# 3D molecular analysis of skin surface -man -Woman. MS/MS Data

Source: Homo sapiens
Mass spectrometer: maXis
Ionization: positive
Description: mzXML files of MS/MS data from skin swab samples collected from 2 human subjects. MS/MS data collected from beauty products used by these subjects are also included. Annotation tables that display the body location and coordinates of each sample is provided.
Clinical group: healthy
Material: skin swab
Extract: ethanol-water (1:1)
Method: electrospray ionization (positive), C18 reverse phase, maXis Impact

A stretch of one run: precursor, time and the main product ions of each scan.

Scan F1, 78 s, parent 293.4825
strong (>30%): 160.1348 273.2160 291.0817 153.8935 277.1143 192.8821 239.1546 102.0895 165.0642 245.1138 119.0485 142.1216 193.9972 263.9706 291.1575 211.9742 275.0252 195.0349 118.9942 182.0557 112.0900 140.1076

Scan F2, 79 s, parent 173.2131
strong (>30%): 98.9541 128.9489 150.0140 129.1161 152.9596 132.0062 158.1902 129.0257

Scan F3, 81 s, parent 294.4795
strong (>30%): 160.1333 237.0024 136.0748 235.0463 161.1323 292.2341 199.0334 292.6900 278.2044 256.8464 257.2419 119.0483 204.0293

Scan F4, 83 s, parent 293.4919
strong (>30%): 160.1330
medium (5-30%): 142.1209 273.2143 147.0473 274.2170 291.0789 98.0969 194.1604 209.0844 291.2230 205.0138 249.0912 94.0664 206.9754 181.1947 247.3047 112.1130 237.1188 277.9357 160.9492 139.0380 165.0537

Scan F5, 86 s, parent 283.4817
strong (>30%): 281.1125 131.0005 121.0997 266.0723 223.0908 239.0438 269.1478 110.9178
medium (5-30%): 224.0517

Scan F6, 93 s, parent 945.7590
strong (>30%): 943.9948 596.8864 892.5091 718.4318 720.8280
medium (5-30%): 942.4970 943.7189 787.7887 943.9084 411.8788 942.1672 736.7196 145.1516 371.9095 860.3761 161.8291 765.2371
weak (<5%): 763.0209 567.1128

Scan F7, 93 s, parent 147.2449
strong (>30%): 132.0008 133.9623 110.9787 127.9749 129.1140

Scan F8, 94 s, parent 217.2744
strong (>30%): 79.8710 160.0372 192.9970 160.9900 172.0532 182.0827 174.9909 186.9278 155.1053 157.0813 215.1316 130.0016 174.1550 176.9332 199.9471 133.9277 177.0072 141.0891 132.0877
medium (5-30%): 177.0258

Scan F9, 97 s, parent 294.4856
strong (>30%): 160.1323
medium (5-30%): 161.1340 278.1119 233.2384 203.0732 233.1169 274.2536 193.1225 136.0100 164.9977 251.0361 142.1221 104.0627 160.9898 173.1141 277.1208 136.0727 235.0406 274.2288 134.1142 266.9623 227.8857

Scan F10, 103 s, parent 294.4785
strong (>30%): 160.1328 161.1361 253.7599 214.0907 218.9619 120.0784 97.1025 136.0748 264.0639 259.7241 205.8893 216.8855 252.9113 166.9762 215.8730 225.0592
medium (5-30%): 292.0982 138.0709 164.9132 229.8568 171.0756

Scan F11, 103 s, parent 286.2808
strong (>30%): 239.0221 134.0403 284.3000 177.9106 121.0668 244.9844 145.9505 243.8940 225.1069 248.2474 245.0200 218.0091 253.1867 205.1877 284.1826 102.0531
medium (5-30%): 264.7206

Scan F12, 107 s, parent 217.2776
strong (>30%): 144.0797 183.1229 123.0406 168.9178 135.9822
medium (5-30%): 125.9797
